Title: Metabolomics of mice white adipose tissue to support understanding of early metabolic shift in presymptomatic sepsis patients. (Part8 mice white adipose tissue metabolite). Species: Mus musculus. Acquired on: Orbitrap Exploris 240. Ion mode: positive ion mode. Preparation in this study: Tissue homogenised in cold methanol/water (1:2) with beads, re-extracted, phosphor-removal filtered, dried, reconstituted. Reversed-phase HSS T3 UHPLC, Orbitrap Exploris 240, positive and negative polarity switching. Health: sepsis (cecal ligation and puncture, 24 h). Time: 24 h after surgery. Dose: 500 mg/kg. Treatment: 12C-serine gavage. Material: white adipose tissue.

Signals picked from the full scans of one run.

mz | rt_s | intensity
470.350 | 663 | 1.4e5
136.990 | 663 | 8.0e4
281.211 | 663 | 5.8e4
511.327 | 663 | 5.3e4
485.306 | 664 | 3.9e5
617.385 | 664 | 7.4e4
207.159 | 664 | 7.3e4
197.117 | 664 | 6.5e4
125.032 | 664 | 6.2e4
952.578 | 664 | 2.3e5
496.385 | 664 | 1.8e5
139.075 | 664 | 8.4e4
528.768 | 664 | 8.2e4
716.437 | 664 | 7.4e4
313.310 | 664 | 6.5e4
521.773 | 664 | 6.5e4
716.516 | 665 | 1.2e5
315.134 | 665 | 7.8e4
702.412 | 665 | 5.6e4
133.959 | 665 | 5.5e4
167.034 | 666 | 9.4e4
426.324 | 666 | 7.6e4
89.964 | 666 | 7.5e4
121.954 | 666 | 6.4e4
183.174 | 666 | 6.1e4
908.552 | 666 | 3.4e5
463.293 | 666 | 1.5e5
628.500 | 666 | 1.1e5
286.274 | 666 | 9.8e4
70.073 | 666 | 6.6e4
429.240 | 667 | 1.7e5
163.075 | 667 | 6.9e4
150.112 | 667 | 6.1e4
377.326 | 667 | 6.1e4
518.813 | 667 | 6.1e4
148.097 | 667 | 6.0e4
672.489 | 668 | 1.4e5
684.297 | 668 | 1.2e5
708.456 | 668 | 9.7e4
678.338 | 668 | 4.7e5
358.368 | 668 | 1.7e5
452.358 | 668 | 1.1e5
631.393 | 668 | 8.1e4
864.525 | 669 | 4.3e5
312.362 | 669 | 2.0e5
422.327 | 669 | 1.2e5
246.862 | 669 | 8.7e4
507.794 | 669 | 7.5e4
804.489 | 669 | 6.6e4
628.463 | 670 | 2.1e5
113.132 | 670 | 9.0e4
431.777 | 670 | 6.8e4
366.373 | 670 | 5.7e4
71.086 | 670 | 2.6e5
352.321 | 670 | 9.8e4
752.483 | 670 | 8.0e4
624.237 | 670 | 7.9e4
97.101 | 671 | 7.0e4
75.811 | 671 | 6.8e4
287.269 | 671 | 6.1e4
328.012 | 671 | 5.6e4
820.499 | 671 | 4.5e5
174.962 | 671 | 7.4e4
306.300 | 671 | 7.3e4
154.123 | 671 | 7.1e4
193.159 | 671 | 6.4e4
619.527 | 671 | 5.5e4
292.285 | 672 | 3.4e5
297.241 | 672 | 2.1e5
584.437 | 672 | 2.0e5
675.261 | 672 | 1.5e5
668.347 | 672 | 1.1e5
434.853 | 672 | 6.8e4
183.174 | 672 | 6.5e4
230.183 | 672 | 6.4e4
538.539 | 672 | 6.1e4
73.969 | 672 | 6.1e4
659.287 | 673 | 3.0e5
637.305 | 673 | 2.8e5
407.337 | 673 | 1.3e5
512.315 | 673 | 1.2e5
513.322 | 673 | 1.0e5
565.855 | 673 | 8.6e4
113.096 | 673 | 7.5e4
564.359 | 673 | 7.3e4
153.127 | 673 | 7.3e4
503.799 | 673 | 6.9e4
326.147 | 673 | 6.6e4
181.987 | 673 | 6.3e4
311.257 | 673 | 6.1e4
778.231 | 673 | 5.7e4
776.473 | 673 | 4.2e5
341.266 | 673 | 8.0e4
197.117 | 673 | 7.2e4
93.070 | 673 | 6.9e4
263.237 | 673 | 6.2e4
225.185 | 674 | 7.0e4
253.143 | 674 | 6.7e4
595.371 | 674 | 6.5e4
257.247 | 674 | 6.4e4
471.795 | 674 | 5.8e4
135.102 | 674 | 5.7e4
389.306 | 675 | 1.6e5
477.301 | 675 | 9.8e4
600.698 | 675 | 9.3e4
467.875 | 675 | 7.7e4
540.410 | 675 | 2.0e5
309.240 | 675 | 1.1e5
776.232 | 675 | 1.0e5
337.271 | 676 | 7.1e4
199.133 | 676 | 7.0e4
152.969 | 676 | 6.5e4
230.890 | 676 | 6.1e4
106.086 | 676 | 5.8e4
732.447 | 677 | 4.3e5
557.348 | 677 | 1.2e5
469.296 | 677 | 9.6e4
631.393 | 677 | 7.9e4
411.319 | 677 | 7.0e4
695.499 | 677 | 6.5e4
246.178 | 677 | 5.8e4
269.248 | 677 | 3.3e5
315.253 | 677 | 9.0e4
323.916 | 677 | 8.9e4
84.044 | 677 | 8.4e4
433.332 | 677 | 7.4e4
153.127 | 677 | 6.7e4
556.342 | 678 | 1.3e5
237.185 | 678 | 8.2e4
136.990 | 678 | 8.2e4
148.097 | 678 | 6.3e4
89.964 | 678 | 6.3e4
129.048 | 678 | 6.1e4
688.421 | 679 | 3.7e5
313.310 | 679 | 7.6e4
306.300 | 679 | 6.4e4
280.263 | 679 | 2.0e5
571.461 | 679 | 7.2e4
67.054 | 679 | 6.3e4
644.394 | 680 | 2.8e5
448.336 | 680 | 9.2e4
452.358 | 680 | 8.4e4
347.125 | 680 | 7.4e4
185.154 | 680 | 5.4e4
426.324 | 681 | 1.7e5
600.368 | 681 | 1.7e5
601.373 | 681 | 1.5e5
190.988 | 681 | 8.3e4
521.772 | 681 | 7.6e4
249.206 | 681 | 7.5e4
268.227 | 681 | 6.0e4
349.237 | 681 | 1.7e5
521.829 | 681 | 9.4e4
253.180 | 681 | 8.9e4
446.802 | 681 | 7.9e4
287.269 | 681 | 5.8e4
533.341 | 681 | 5.6e4
527.435 | 681 | 5.1e4
701.408 | 682 | 1.3e5
246.178 | 682 | 7.6e4
790.588 | 683 | 1.6e5
269.211 | 683 | 7.7e4
514.377 | 683 | 6.4e4
119.086 | 683 | 6.3e4
337.932 | 683 | 6.1e4
121.954 | 683 | 6.0e4
549.507 | 683 | 6.7e4
215.126 | 683 | 6.6e4
257.190 | 683 | 6.3e4
200.164 | 683 | 6.3e4
172.170 | 683 | 5.0e4
404.312 | 684 | 1.0e5
619.528 | 684 | 8.7e4
517.778 | 684 | 6.8e4
631.392 | 684 | 6.7e4
150.112 | 684 | 6.3e4
746.563 | 685 | 2.7e5
289.274 | 685 | 2.0e5
700.263 | 685 | 1.1e5
448.351 | 685 | 7.9e4
445.288 | 685 | 7.5e4
230.183 | 685 | 5.9e4
198.149 | 685 | 5.2e4
330.009 | 685 | 5.1e4
469.329 | 686 | 9.6e4
579.362 | 686 | 6.6e4
431.778 | 686 | 6.5e4
192.008 | 686 | 6.1e4
703.540 | 687 | 1.6e5
543.842 | 687 | 1.0e5
719.703 | 687 | 7.4e4
684.203 | 687 | 7.1e4
187.133 | 687 | 7.1e4
470.812 | 687 | 6.1e4
111.055 | 687 | 5.3e4
848.515 | 687 | 7.2e4
158.118 | 687 | 6.4e4
253.946 | 687 | 5.4e4
89.964 | 688 | 7.9e4
326.147 | 688 | 6.5e4
114.055 | 688 | 6.4e4
522.753 | 688 | 6.0e4
121.955 | 688 | 5.6e4
658.510 | 689 | 5.6e5
702.536 | 689 | 4.3e5
804.488 | 689 | 8.4e4
73.969 | 689 | 5.9e4
148.977 | 689 | 5.9e4
587.868 | 689 | 7.0e4
434.852 | 689 | 6.9e4
308.280 | 689 | 6.0e4
154.123 | 689 | 5.9e4
109.065 | 690 | 9.0e4
422.311 | 690 | 6.3e4
129.048 | 690 | 6.3e4
556.442 | 690 | 5.9e4
230.890 | 690 | 5.9e4
569.382 | 690 | 5.2e4
551.345 | 691 | 7.0e4
168.102 | 691 | 6.9e4
664.662 | 691 | 5.9e4
659.513 | 691 | 1.9e5
144.983 | 691 | 8.3e4
331.889 | 691 | 7.6e4
492.364 | 691 | 6.1e4
384.838 | 691 | 5.4e4
553.407 | 692 | 4.9e5
548.452 | 692 | 2.4e5
470.351 | 692 | 9.8e4
617.385 | 692 | 8.0e4
287.269 | 692 | 7.6e4
136.990 | 692 | 7.5e4
511.328 | 692 | 7.1e4
207.174 | 692 | 6.7e4
197.117 | 692 | 6.6e4
365.303 | 692 | 6.5e4
67.054 | 693 | 7.2e4
135.080 | 693 | 6.7e4
300.290 | 693 | 6.1e4
639.398 | 693 | 6.0e4
285.206 | 693 | 7.2e4
133.960 | 693 | 5.5e4
150.112 | 693 | 5.1e4
431.778 | 694 | 5.8e4
747.567 | 695 | 8.9e4
257.247 | 695 | 7.3e4
376.820 | 695 | 6.1e4
355.287 | 695 | 5.9e4
253.180 | 695 | 8.3e4
113.096 | 695 | 7.1e4
148.097 | 695 | 6.7e4
313.310 | 696 | 6.7e4
200.165 | 696 | 5.3e4
702.413 | 696 | 5.2e4
507.793 | 697 | 1.0e5
89.085 | 697 | 9.3e4
448.336 | 697 | 8.8e4
177.956 | 697 | 8.1e4
141.001 | 697 | 6.3e4
104.071 | 697 | 6.1e4
323.916 | 697 | 8.7e4
521.773 | 697 | 8.1e4
163.075 | 697 | 7.5e4
121.954 | 697 | 5.8e4
549.507 | 697 | 5.1e4
336.326 | 698 | 9.3e4
97.101 | 698 | 6.9e4
96.044 | 698 | 6.3e4
256.300 | 698 | 5.6e4
215.164 | 698 | 5.2e4
441.298 | 698 | 1.1e5
601.374 | 698 | 6.9e4
185.154 | 698 | 6.8e4
454.767 | 698 | 6.5e4
760.463 | 698 | 5.6e4
207.174 | 698 | 5.0e4
371.363 | 699 | 3.2e5
427.378 | 699 | 2.3e5
449.360 | 699 | 1.1e5
467.301 | 699 | 8.2e4
206.988 | 699 | 7.9e4
617.383 | 699 | 6.7e4
834.615 | 699 | 6.5e4
119.086 | 699 | 6.2e4
187.096 | 699 | 6.2e4
684.203 | 699 | 5.4e4
255.232 | 700 | 4.9e5
394.353 | 700 | 2.7e5
277.214 | 700 | 1.4e5
237.221 | 700 | 1.3e5
404.311 | 700 | 9.5e4
624.236 | 700 | 6.9e4
452.395 | 700 | 6.7e4
272.258 | 700 | 2.1e5
340.358 | 700 | 1.8e5
339.251 | 700 | 1.2e5
233.175 | 700 | 6.7e4
336.311 | 700 | 5.5e4
477.301 | 701 | 1.1e5
139.075 | 701 | 9.4e4
86.060 | 701 | 8.4e4
244.227 | 701 | 8.3e4
679.341 | 701 | 6.6e4
315.253 | 702 | 4.9e5
129.091 | 702 | 8.2e4
150.112 | 702 | 7.6e4
358.274 | 702 | 7.5e4
428.380 | 702 | 7.3e4
337.235 | 702 | 6.9e4
579.361 | 702 | 6.8e4
213.185 | 702 | 6.7e4
199.133 | 702 | 6.5e4
281.210 | 702 | 6.3e4
608.385 | 702 | 5.8e4
288.290 | 702 | 5.6e4
113.096 | 702 | 5.4e4
154.123 | 702 | 5.2e4
139.112 | 702 | 9.6e4
144.102 | 702 | 6.4e4
422.311 | 702 | 5.8e4
70.073 | 703 | 9.1e4
241.180 | 703 | 9.0e4
551.345 | 703 | 9.0e4
267.268 | 703 | 7.2e4
394.301 | 703 | 6.7e4
142.086 | 703 | 6.7e4
440.267 | 703 | 6.2e4
218.211 | 703 | 5.8e4
747.567 | 704 | 1.2e5
291.195 | 704 | 8.5e4
388.342 | 704 | 8.1e4
199.126 | 704 | 8.0e4
84.044 | 704 | 7.9e4
309.241 | 704 | 7.5e4
431.777 | 704 | 7.4e4
75.100 | 704 | 7.0e4
448.350 | 704 | 6.9e4
556.442 | 704 | 6.9e4
347.125 | 704 | 6.4e4
192.008 | 704 | 6.3e4
270.316 | 704 | 1.2e5
402.358 | 704 | 8.7e4
125.032 | 704 | 6.8e4
469.295 | 704 | 6.2e4
595.371 | 705 | 7.9e4
187.133 | 705 | 7.0e4
260.194 | 705 | 6.9e4
343.296 | 705 | 6.8e4
371.101 | 706 | 3.6e5
702.537 | 706 | 3.6e5
393.298 | 706 | 2.3e5
269.211 | 706 | 7.3e4
135.102 | 706 | 7.0e4
695.499 | 706 | 5.9e4
268.227 | 706 | 5.5e4
554.176 | 706 | 5.6e5
537.149 | 706 | 1.1e5
481.891 | 706 | 7.2e4
658.510 | 708 | 5.2e5
311.164 | 708 | 1.0e5
184.133 | 708 | 7.1e4
617.384 | 708 | 6.0e4
200.165 | 708 | 5.7e4
593.442 | 708 | 5.6e4
491.309 | 708 | 8.1e4
564.359 | 708 | 7.9e4
549.507 | 708 | 7.5e4
135.117 | 708 | 6.9e4
719.703 | 708 | 6.5e4
632.277 | 708 | 6.4e4
434.852 | 709 | 8.1e4
197.154 | 709 | 7.9e4
281.211 | 709 | 6.3e4
369.384 | 710 | 2.4e5
136.990 | 710 | 8.3e4
446.801 | 710 | 7.2e4
267.231 | 710 | 7.2e4
271.206 | 710 | 9.9e4
601.375 | 710 | 8.3e4
257.248 | 710 | 7.7e4
730.532 | 711 | 1.1e5
444.405 | 711 | 7.7e4
230.183 | 711 | 6.8e4
187.096 | 712 | 7.0e4
207.174 | 712 | 6.7e4
168.102 | 712 | 6.3e4
337.932 | 712 | 6.2e4
282.204 | 712 | 5.9e4
155.118 | 712 | 4.9e4
127.112 | 712 | 7.4e4
538.539 | 713 | 8.6e4
337.272 | 713 | 8.4e4
246.178 | 713 | 7.3e4
193.159 | 713 | 5.8e4
313.237 | 713 | 5.3e4
73.969 | 714 | 5.9e4
103.050 | 714 | 7.1e4
175.036 | 714 | 6.2e4
326.147 | 714 | 6.0e4
686.505 | 715 | 1.7e5
